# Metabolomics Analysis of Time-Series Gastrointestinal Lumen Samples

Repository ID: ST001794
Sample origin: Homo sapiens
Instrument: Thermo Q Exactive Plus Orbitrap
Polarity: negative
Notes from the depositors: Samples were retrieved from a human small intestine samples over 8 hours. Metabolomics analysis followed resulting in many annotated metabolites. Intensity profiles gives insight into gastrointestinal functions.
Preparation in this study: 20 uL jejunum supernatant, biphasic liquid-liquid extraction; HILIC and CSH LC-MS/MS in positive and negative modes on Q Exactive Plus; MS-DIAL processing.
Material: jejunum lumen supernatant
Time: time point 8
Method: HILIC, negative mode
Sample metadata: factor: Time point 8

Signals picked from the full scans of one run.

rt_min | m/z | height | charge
5.65 | 111.030 | 1.9e5 | -
5.65 | 154.035 | 5.5e5 | -
5.65 | 61.815 | 2.7e5 | -
5.65 | 559.330 | 1.1e5 | -
5.66 | 132.866 | 6.6e5 | -
5.66 | 280.611 | 4.7e5 | 2
5.66 | 100.932 | 4.0e5 | -
5.66 | 514.283 | 3.9e5 | 1
5.66 | 526.313 | 1.7e5 | 1
5.66 | 560.234 | 1.5e5 | 1
5.66 | 476.276 | 1.3e5 | 1
5.66 | 116.927 | 2.3e5 | -
5.66 | 609.181 | 9.8e4 | 1
5.67 | 279.020 | 1.1e5 | 1
5.68 | 385.113 | 1.2e5 | 1
5.68 | 115.019 | 1.7e5 | -
5.68 | 355.102 | 1.3e5 | 1
5.68 | 226.995 | 1.2e5 | -
5.69 | 133.013 | 9.7e4 | -
5.69 | 339.092 | 9.4e4 | 1
5.69 | 512.298 | 2.6e5 | 1
5.69 | 319.139 | 1.2e5 | 1
5.69 | 310.115 | 1.7e5 | -
5.69 | 129.018 | 1.5e5 | -
5.69 | 252.572 | 1.2e5 | 2
5.70 | 116.927 | 2.8e5 | -
5.71 | 313.131 | 1.6e5 | 1
5.72 | 112.984 | 3.4e5 | -
5.72 | 115.013 | 1.6e5 | -
5.72 | 158.019 | 1.6e5 | 1
5.73 | 111.030 | 5.3e5 | 1
5.73 | 201.025 | 2.2e5 | 1
5.74 | 241.118 | 4.8e5 | 1
5.74 | 351.092 | 1.3e5 | -
5.74 | 305.087 | 9.6e4 | 1
5.74 | 341.063 | 1.4e5 | 1
5.75 | 61.987 | 2.3e5 | -
5.75 | 65.013 | 2.2e5 | -
5.75 | 194.045 | 1.4e5 | -
5.76 | 297.118 | 6.8e5 | 1
5.76 | 287.089 | 4.0e5 | -
5.76 | 478.316 | 2.9e5 | 1
5.76 | 286.621 | 2.7e5 | 2
5.76 | 289.086 | 1.1e5 | 1
5.76 | 236.055 | 1.0e5 | -
5.76 | 112.984 | 3.5e5 | -
5.76 | 387.165 | 2.3e5 | 1
5.76 | 512.267 | 1.7e5 | 1
5.76 | 101.023 | 1.7e5 | -
5.76 | 227.103 | 1.7e5 | 1
5.77 | 116.927 | 3.0e5 | -
5.78 | 100.932 | 3.6e5 | -
5.78 | 313.131 | 2.6e5 | 1
5.78 | 464.300 | 1.9e5 | 1
5.78 | 299.053 | 1.9e5 | 1
5.78 | 263.076 | 1.4e5 | 1
5.78 | 133.013 | 1.2e5 | -
5.78 | 309.082 | 1.1e5 | 1
5.79 | 620.303 | 2.4e5 | 1
5.79 | 584.232 | 2.0e5 | 1
5.79 | 162.838 | 1.4e5 | -
5.79 | 555.283 | 1.1e5 | -
5.80 | 281.619 | 4.7e5 | 2
5.80 | 250.071 | 3.5e5 | 1
5.80 | 160.840 | 1.5e5 | -
5.80 | 482.293 | 1.1e5 | 1
5.80 | 307.626 | 1.1e5 | 2
5.80 | 284.022 | 9.5e4 | 1
5.81 | 293.087 | 3.8e5 | 1
5.81 | 339.092 | 1.7e5 | 1
5.81 | 97.003 | 1.3e5 | -
5.81 | 100.932 | 3.5e5 | -
5.81 | 329.063 | 3.4e5 | 1
5.81 | 116.927 | 3.1e5 | -
5.81 | 114.029 | 2.2e5 | -
5.81 | 527.212 | 8.8e4 | 1
5.82 | 243.050 | 5.8e5 | 1
5.82 | 478.293 | 4.6e5 | 1
5.82 | 132.866 | 5.8e5 | -
5.82 | 211.071 | 1.8e5 | -
5.82 | 167.033 | 1.6e5 | 1
5.83 | 315.119 | 1.0e5 | 1
5.83 | 175.060 | 9.4e4 | -
5.84 | 111.030 | 3.3e5 | 1
5.84 | 466.293 | 1.1e5 | 1
5.84 | 140.984 | 9.0e4 | -
5.85 | 328.161 | 5.7e5 | 2
5.85 | 526.302 | 1.9e5 | 1
5.85 | 476.277 | 1.4e5 | 1
5.87 | 514.283 | 2.0e5 | 1
5.87 | 401.108 | 1.2e5 | 1
5.87 | 132.866 | 6.2e5 | -
5.87 | 371.097 | 3.7e5 | 1
5.87 | 361.068 | 2.5e5 | 1
5.87 | 218.103 | 1.3e5 | 1
5.87 | 213.086 | 1.2e5 | 1
5.87 | 247.027 | 1.0e5 | -
5.89 | 572.325 | 1.5e5 | 1
5.90 | 261.061 | 2.4e5 | 1
5.90 | 275.103 | 4.6e5 | 1
5.90 | 100.932 | 3.2e5 | -
5.90 | 552.375 | 2.0e5 | 1
5.90 | 517.219 | 1.3e5 | 1
5.90 | 311.139 | 1.3e5 | 1
5.90 | 542.314 | 1.1e5 | 1
5.91 | 266.606 | 2.4e5 | 2
5.91 | 558.328 | 1.0e5 | 1
5.91 | 140.984 | 9.1e4 | -
5.91 | 296.099 | 2.2e5 | 1
5.91 | 227.055 | 1.6e5 | 1
5.91 | 441.160 | 1.5e5 | 1
5.91 | 194.044 | 1.3e5 | -
5.92 | 378.215 | 4.8e5 | 1
5.92 | 100.932 | 3.1e5 | -
5.92 | 160.060 | 2.0e5 | 1
5.92 | 133.049 | 1.2e5 | -
5.92 | 308.634 | 1.2e5 | 2
5.93 | 132.866 | 5.9e5 | -
5.93 | 61.987 | 2.9e5 | -
5.94 | 112.984 | 3.9e5 | -
5.94 | 116.927 | 3.2e5 | -
5.94 | 253.092 | 2.4e5 | 1
5.94 | 163.060 | 1.5e5 | 1
5.94 | 84.007 | 1.4e5 | -
5.94 | 190.927 | 8.9e4 | -
5.95 | 140.009 | 1.9e5 | -
5.95 | 146.937 | 9.1e4 | -
5.95 | 133.013 | 1.2e5 | -
5.95 | 217.070 | 1.2e5 | 1
5.96 | 97.003 | 2.3e5 | -
5.96 | 489.269 | 1.8e5 | 1
5.97 | 221.065 | 4.6e5 | 1
5.97 | 65.013 | 1.6e5 | -
5.97 | 100.932 | 3.9e5 | -
5.97 | 165.018 | 1.0e5 | 1
5.98 | 257.042 | 4.4e5 | 1
5.98 | 116.927 | 3.6e5 | -
5.98 | 133.013 | 1.2e5 | -
5.98 | 271.081 | 1.2e5 | -
5.98 | 553.227 | 1.5e5 | 1
5.98 | 275.113 | 1.4e5 | -
5.98 | 99.018 | 1.2e5 | -
5.98 | 350.150 | 1.1e5 | 1
5.99 | 336.158 | 2.7e5 | 2
5.99 | 250.018 | 1.6e5 | 1
5.99 | 551.321 | 1.6e5 | 1
5.99 | 470.297 | 1.6e5 | 1
5.99 | 457.081 | 1.5e5 | 1
5.99 | 479.063 | 1.5e5 | 1
5.99 | 186.027 | 1.2e5 | -
5.99 | 325.935 | 1.1e5 | -
6.00 | 261.087 | 1.6e5 | 1
6.00 | 183.015 | 1.1e5 | -
6.00 | 229.033 | 9.9e4 | -
6.00 | 114.029 | 1.8e5 | -
6.01 | 97.003 | 3.9e5 | -
6.01 | 498.328 | 2.1e5 | 1
6.01 | 723.380 | 1.0e5 | 1
6.03 | 97.003 | 3.1e5 | -
6.03 | 314.114 | 1.2e5 | 1
6.04 | 623.160 | 2.3e5 | 1
6.04 | 239.055 | 1.5e5 | -
6.04 | 378.215 | 1.3e5 | -
6.04 | 112.984 | 3.1e5 | -
6.04 | 262.619 | 1.4e5 | 2
6.05 | 65.013 | 1.9e5 | -
6.06 | 187.940 | 3.4e5 | -
6.06 | 218.103 | 2.8e5 | 1
6.06 | 419.227 | 1.3e5 | 1
6.06 | 87.007 | 1.2e5 | -
6.06 | 491.227 | 1.1e5 | 1
6.07 | 94.979 | 2.3e5 | -
6.08 | 473.144 | 4.8e5 | 1
6.08 | 328.161 | 3.3e5 | 2
6.08 | 368.134 | 2.6e5 | 1
6.08 | 414.139 | 1.4e5 | 1
6.08 | 404.110 | 1.0e5 | -
6.09 | 94.979 | 5.7e5 | -
6.09 | 338.148 | 1.8e5 | 1
6.09 | 175.023 | 1.3e5 | -
6.09 | 289.056 | 1.2e5 | 1
6.09 | 277.024 | 9.9e4 | -
6.09 | 324.025 | 8.9e4 | -
6.10 | 363.080 | 2.1e5 | -
6.10 | 61.987 | 2.0e5 | -
6.10 | 140.984 | 1.0e5 | -
6.10 | 549.146 | 9.6e4 | 1
6.10 | 413.276 | 1.2e5 | -
6.11 | 465.248 | 1.5e5 | 1
6.11 | 180.051 | 4.3e5 | 1
6.11 | 116.927 | 3.4e5 | -
6.12 | 359.061 | 1.1e5 | 1
6.12 | 299.053 | 9.0e4 | -
6.12 | 132.866 | 5.8e5 | -
6.12 | 112.984 | 3.8e5 | 1
6.12 | 162.838 | 1.4e5 | -
6.12 | 160.840 | 1.4e5 | -
6.12 | 272.088 | 1.2e5 | -
6.13 | 226.048 | 1.9e5 | -
6.13 | 329.063 | 1.2e5 | 1
6.13 | 190.071 | 3.8e5 | 1
6.13 | 159.028 | 2.9e5 | -
6.13 | 269.087 | 1.3e5 | -
6.13 | 293.087 | 9.9e4 | 1
6.14 | 179.055 | 3.8e5 | 1
6.14 | 229.071 | 1.8e5 | 1
6.14 | 101.023 | 1.4e5 | -
6.14 | 71.012 | 9.7e4 | -
6.15 | 113.023 | 1.1e5 | -
6.16 | 112.984 | 3.7e5 | -
6.16 | 443.155 | 1.8e5 | 1
6.16 | 151.060 | 1.3e5 | -
6.16 | 100.932 | 2.9e5 | -
6.16 | 140.984 | 1.1e5 | -
6.17 | 133.013 | 1.2e5 | -
6.17 | 141.018 | 1.9e5 | -
6.17 | 243.050 | 1.7e5 | -
6.17 | 443.191 | 1.5e5 | 1
6.17 | 232.930 | 1.2e5 | -
6.19 | 528.262 | 5.2e5 | 1
6.19 | 623.160 | 3.8e5 | 1
6.19 | 337.092 | 2.9e5 | 1
6.19 | 363.164 | 1.3e5 | 2
6.19 | 480.295 | 9.2e4 | 1
6.19 | 423.234 | 2.0e5 | 1
6.20 | 311.158 | 9.9e4 | -
6.21 | 132.866 | 5.1e5 | -
6.21 | 447.149 | 4.9e5 | 1
6.21 | 279.147 | 2.6e5 | -
6.21 | 191.055 | 2.0e5 | -
6.21 | 241.071 | 1.5e5 | 1
6.21 | 437.120 | 1.5e5 | -
6.21 | 487.349 | 1.3e5 | 1
6.21 | 284.124 | 1.1e5 | -
6.21 | 140.984 | 9.8e4 | -
6.21 | 384.098 | 9.1e4 | -
6.21 | 281.144 | 8.9e4 | -
6.22 | 328.161 | 2.3e5 | 2
6.23 | 433.244 | 1.6e5 | 1
6.24 | 191.018 | 5.1e5 | -
6.24 | 692.411 | 9.6e4 | 1
6.24 | 564.226 | 2.2e5 | -
6.24 | 500.277 | 2.1e5 | -
6.24 | 652.333 | 1.7e5 | 1
6.24 | 532.288 | 1.4e5 | -
6.25 | 465.497 | 1.7e5 | -
6.26 | 116.328 | 4.1e5 | -
6.26 | 461.552 | 2.8e5 | -
6.26 | 467.073 | 2.7e5 | -
6.26 | 116.576 | 1.4e5 | -
6.26 | 185.044 | 1.1e5 | -
6.28 | 262.619 | 1.5e5 | -
6.28 | 526.247 | 2.5e5 | -
6.28 | 122.084 | 1.5e5 | -
6.29 | 514.071 | 6.9e5 | 1
6.29 | 128.821 | 5.4e5 | -
6.29 | 514.485 | 4.4e5 | -
6.29 | 128.824 | 2.5e5 | -
6.29 | 514.506 | 2.3e5 | -
6.29 | 65.013 | 1.6e5 | -
6.29 | 446.289 | 9.8e4 | -
6.29 | 496.272 | 1.3e5 | -
6.29 | 129.072 | 9.5e4 | -
6.30 | 517.509 | 9.3e4 | -
6.30 | 477.270 | 1.5e5 | -
6.31 | 162.837 | 4.5e5 | -
6.31 | 169.832 | 1.4e5 | -
6.31 | 197.807 | 1.3e5 | -
6.31 | 164.835 | 1.2e5 | -
6.31 | 167.835 | 1.2e5 | -
6.31 | 195.809 | 1.1e5 | -
6.31 | 462.285 | 1.1e5 | 1
6.32 | 160.840 | 4.8e5 | -
6.32 | 257.818 | 1.7e5 | -
6.32 | 255.821 | 1.5e5 | -
6.33 | 132.866 | 5.9e5 | -
6.34 | 237.060 | 5.4e5 | 1
6.34 | 287.611 | 3.0e5 | 2
6.34 | 116.927 | 1.9e5 | -
6.34 | 115.919 | 1.0e5 | -
6.34 | 61.987 | 1.3e5 | -
6.34 | 512.267 | 2.8e5 | 1
6.36 | 112.984 | 2.9e5 | -
6.36 | 261.087 | 1.0e5 | 1
6.36 | 140.984 | 9.4e4 | -
6.36 | 115.919 | 1.2e5 | -
6.36 | 184.079 | 2.3e5 | 1
6.36 | 316.166 | 1.9e5 | -
6.37 | 431.228 | 1.6e5 | 1
6.37 | 667.345 | 1.4e5 | 1
6.37 | 65.013 | 1.4e5 | -
6.37 | 132.866 | 5.8e5 | -
6.37 | 437.238 | 1.5e5 | 1
6.37 | 550.244 | 1.2e5 | 1
6.38 | 462.285 | 3.0e5 | 1
6.39 | 142.024 | 1.7e5 | -
6.39 | 425.276 | 1.5e5 | 1
6.39 | 328.223 | 1.2e5 | 1
6.39 | 216.086 | 2.2e5 | 1
6.39 | 448.306 | 1.3e5 | -
6.39 | 170.995 | 1.0e5 | -
6.40 | 387.203 | 9.6e4 | 1
6.40 | 267.073 | 4.4e5 | 1
6.40 | 116.927 | 2.8e5 | -
6.40 | 133.013 | 1.1e5 | -
6.41 | 199.060 | 1.3e5 | 1
6.41 | 328.150 | 1.3e5 | 1
6.41 | 215.055 | 2.8e5 | 1
6.43 | 132.866 | 6.4e5 | -
6.43 | 500.267 | 2.3e5 | 1
6.43 | 142.024 | 1.7e5 | -
6.43 | 519.076 | 1.6e5 | 1
6.43 | 200.055 | 1.3e5 | -
6.43 | 133.013 | 1.0e5 | -
6.44 | 112.984 | 3.9e5 | -
6.44 | 215.032 | 3.6e5 | 1
6.44 | 129.018 | 1.5e5 | -
6.44 | 140.984 | 1.1e5 | -
6.44 | 157.035 | 2.4e5 | -
6.45 | 160.840 | 3.5e5 | -
6.45 | 65.013 | 1.7e5 | -
6.45 | 179.055 | 1.1e5 | -
6.45 | 522.238 | 1.0e5 | 1
6.45 | 297.104 | 9.1e4 | -
6.46 | 160.840 | 4.4e5 | -
6.46 | 289.617 | 1.5e5 | 2
6.46 | 600.227 | 1.5e5 | 1
6.46 | 443.286 | 1.4e5 | 1
6.46 | 498.288 | 9.6e4 | 1
6.48 | 462.285 | 1.3e5 | 1
6.48 | 232.930 | 1.4e5 | -
6.49 | 132.866 | 6.2e5 | -
6.49 | 368.106 | 4.3e5 | -
6.49 | 112.984 | 4.0e5 | 1
6.49 | 337.092 | 3.5e5 | -
6.49 | 299.053 | 1.4e5 | -
6.49 | 530.278 | 1.0e5 | 1
6.49 | 331.067 | 2.3e5 | 1
6.49 | 367.033 | 9.2e4 | 1
6.50 | 311.069 | 1.8e5 | 1
6.51 | 467.264 | 1.1e5 | 1
6.51 | 134.864 | 4.9e5 | -
6.51 | 343.102 | 2.0e5 | 1
6.51 | 136.862 | 1.9e5 | -
6.51 | 129.018 | 1.8e5 | 1
6.51 | 555.170 | 1.8e5 | 1
6.51 | 210.076 | 1.3e5 | 1
6.51 | 217.029 | 1.1e5 | -
6.52 | 348.192 | 1.1e5 | 1
6.52 | 112.984 | 4.0e5 | -
6.52 | 289.069 | 9.5e4 | -
6.53 | 100.932 | 3.0e5 | -
6.53 | 217.047 | 1.1e5 | -
6.53 | 500.308 | 9.4e4 | 1
6.54 | 295.051 | 1.5e5 | -
6.54 | 229.097 | 9.3e4 | 1
6.55 | 133.013 | 1.0e5 | -
6.55 | 334.122 | 2.3e5 | 1
6.56 | 191.018 | 3.4e5 | -
6.56 | 100.932 | 3.1e5 | -
6.57 | 553.300 | 1.1e5 | 1
6.57 | 187.940 | 4.3e5 | -
6.57 | 363.080 | 3.8e5 | 1
6.57 | 549.146 | 2.1e5 | 1
6.57 | 329.063 | 2.0e5 | -
6.57 | 563.092 | 1.9e5 | 1
6.58 | 302.150 | 5.5e5 | 1
6.58 | 484.194 | 1.1e5 | 1
6.58 | 435.187 | 1.6e5 | 1
6.59 | 65.013 | 1.3e5 | -
6.60 | 132.866 | 6.4e5 | -
6.60 | 112.984 | 4.3e5 | -
6.60 | 565.300 | 3.4e5 | 1
6.60 | 61.987 | 2.5e5 | -
6.60 | 185.021 | 1.2e5 | -
6.60 | 287.053 | 1.0e5 | -
6.61 | 116.927 | 4.1e5 | -
6.61 | 133.013 | 1.0e5 | -
6.61 | 208.933 | 1.0e5 | -
6.61 | 271.081 | 1.0e5 | -
6.61 | 555.170 | 9.8e4 | 1
6.61 | 226.995 | 9.8e4 | -
6.61 | 129.018 | 1.8e5 | -
6.61 | 140.009 | 1.7e5 | -
6.61 | 496.267 | 1.4e5 | 1
6.62 | 142.024 | 3.9e5 | -
6.62 | 97.003 | 1.4e5 | -
6.62 | 611.379 | 1.5e5 | 1
6.62 | 189.029 | 1.0e5 | 1
6.63 | 112.984 | 4.2e5 | -
6.64 | 132.866 | 5.7e5 | -
6.64 | 574.323 | 1.6e5 | 1
6.64 | 65.013 | 1.4e5 | -
6.64 | 266.089 | 1.3e5 | -
6.65 | 140.009 | 4.1e5 | 1
6.65 | 97.003 | 2.3e5 | -
6.65 | 142.024 | 6.0e5 | 1
6.65 | 596.147 | 3.1e5 | 1
6.65 | 345.972 | 1.1e5 | 1
6.66 | 116.927 | 3.9e5 | -
